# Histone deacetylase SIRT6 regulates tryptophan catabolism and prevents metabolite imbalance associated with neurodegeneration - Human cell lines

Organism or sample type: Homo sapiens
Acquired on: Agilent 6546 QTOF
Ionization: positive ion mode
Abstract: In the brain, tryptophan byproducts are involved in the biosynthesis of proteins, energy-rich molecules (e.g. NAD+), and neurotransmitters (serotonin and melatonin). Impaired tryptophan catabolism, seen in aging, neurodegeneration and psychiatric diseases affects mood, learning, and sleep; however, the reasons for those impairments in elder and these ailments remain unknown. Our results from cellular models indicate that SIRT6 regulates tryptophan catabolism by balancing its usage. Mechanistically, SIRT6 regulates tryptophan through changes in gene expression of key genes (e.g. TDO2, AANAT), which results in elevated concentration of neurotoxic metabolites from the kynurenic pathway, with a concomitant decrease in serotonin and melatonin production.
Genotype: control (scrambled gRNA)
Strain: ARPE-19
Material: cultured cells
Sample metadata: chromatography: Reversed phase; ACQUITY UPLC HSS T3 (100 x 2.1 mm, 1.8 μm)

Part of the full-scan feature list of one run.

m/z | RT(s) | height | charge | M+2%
363.624 | 406 | 2.5e4 | - | -
859.318 | 406 | 1.7e4 | - | -
822.385 | 407 | 1.6e5 | - | -
958.780 | 407 | 1.4e5 | 3 | -
822.529 | 407 | 1.2e5 | - | -
821.956 | 407 | 1.2e5 | - | -
958.614 | 407 | 4.2e4 | - | -
962.776 | 407 | 3.9e4 | 3 | -
997.499 | 408 | 1.2e5 | - | -
950.289 | 408 | 1.1e5 | - | -
950.490 | 408 | 1.1e5 | - | -
782.362 | 408 | 9.8e4 | - | -
713.217 | 408 | 9.7e4 | - | -
950.089 | 408 | 9.0e4 | - | -
678.780 | 408 | 7.8e4 | - | -
950.690 | 408 | 7.3e4 | - | -
594.434 | 408 | 6.8e4 | - | -
921.406 | 408 | 6.5e4 | - | -
834.413 | 408 | 6.5e4 | 2 | -
835.415 | 408 | 6.3e4 | 2 | -
733.227 | 408 | 6.2e4 | - | -
594.184 | 408 | 6.1e4 | - | -
712.930 | 408 | 6.0e4 | - | -
713.501 | 408 | 5.8e4 | - | -
837.074 | 408 | 5.4e4 | 3 | -
733.084 | 408 | 5.4e4 | - | -
855.096 | 408 | 5.4e4 | 3 | -
717.636 | 408 | 5.0e4 | - | -
733.370 | 408 | 5.0e4 | - | -
715.355 | 408 | 5.0e4 | - | -
594.560 | 408 | 4.9e4 | - | -
789.777 | 408 | 4.8e4 | - | -
834.747 | 408 | 4.6e4 | 2 | -
962.942 | 408 | 4.4e4 | - | -
732.941 | 408 | 4.3e4 | - | -
835.749 | 408 | 4.2e4 | - | -
854.930 | 408 | 4.1e4 | 3 | -
717.924 | 408 | 3.9e4 | - | -
949.887 | 408 | 3.8e4 | - | -
717.493 | 408 | 3.5e4 | - | -
963.276 | 408 | 3.5e4 | - | -
319.136 | 408 | 3.2e4 | - | -
733.513 | 408 | 3.2e4 | - | -
783.075 | 408 | 2.9e4 | - | -
825.666 | 408 | 2.7e4 | - | -
770.732 | 408 | 2.6e4 | 3 | -
825.523 | 408 | 2.5e4 | - | -
660.914 | 408 | 2.4e4 | - | -
844.414 | 408 | 2.0e4 | - | -
552.283 | 409 | 1.4e5 | 3 | -
912.921 | 409 | 1.4e5 | - | -
912.420 | 409 | 1.3e5 | 3 | -
828.982 | 409 | 1.2e5 | - | -
901.778 | 409 | 1.0e5 | - | -
679.496 | 409 | 1.0e5 | - | -
221.577 | 409 | 9.9e4 | - | -
901.611 | 409 | 9.7e4 | - | -
782.505 | 409 | 9.7e4 | - | -
791.741 | 409 | 8.4e4 | - | -
700.080 | 409 | 8.1e4 | - | -
713.073 | 409 | 7.9e4 | - | -
782.648 | 409 | 7.8e4 | - | -
713.359 | 409 | 7.8e4 | - | -
700.223 | 409 | 7.7e4 | - | -
994.371 | 409 | 7.6e4 | - | -
782.219 | 409 | 7.4e4 | - | -
699.937 | 409 | 7.1e4 | - | -
594.309 | 409 | 6.7e4 | 2 | -
913.255 | 409 | 6.3e4 | - | -
816.592 | 409 | 6.3e4 | - | -
790.207 | 409 | 6.2e4 | - | -
700.367 | 409 | 5.4e4 | - | -
612.696 | 409 | 5.2e4 | - | -
912.253 | 409 | 5.1e4 | - | -
552.172 | 409 | 5.1e4 | - | -
710.847 | 409 | 5.0e4 | - | -
834.245 | 409 | 5.0e4 | 3 | -
782.791 | 409 | 5.0e4 | - | -
921.740 | 409 | 4.9e4 | - | -
717.780 | 409 | 4.8e4 | - | -
552.841 | 409 | 4.8e4 | - | -
102.091 | 409 | 4.7e4 | - | -
950.891 | 409 | 4.7e4 | - | -
715.498 | 409 | 4.4e4 | - | -
836.907 | 409 | 4.4e4 | 3 | -
921.239 | 409 | 4.3e4 | 3 | -
816.926 | 409 | 4.2e4 | - | -
168.174 | 409 | 4.0e4 | - | -
612.571 | 409 | 3.5e4 | - | -
715.640 | 409 | 3.3e4 | - | -
715.211 | 409 | 3.2e4 | - | -
782.934 | 409 | 3.2e4 | - | -
718.066 | 409 | 3.1e4 | - | -
782.076 | 409 | 2.6e4 | - | -
718.211 | 409 | 2.3e4 | - | -
922.074 | 409 | 2.3e4 | - | -
980.111 | 409 | 2.3e4 | - | -
916.416 | 409 | 2.2e4 | - | -
794.745 | 411 | 1.4e5 | - | -
681.354 | 411 | 1.3e5 | - | -
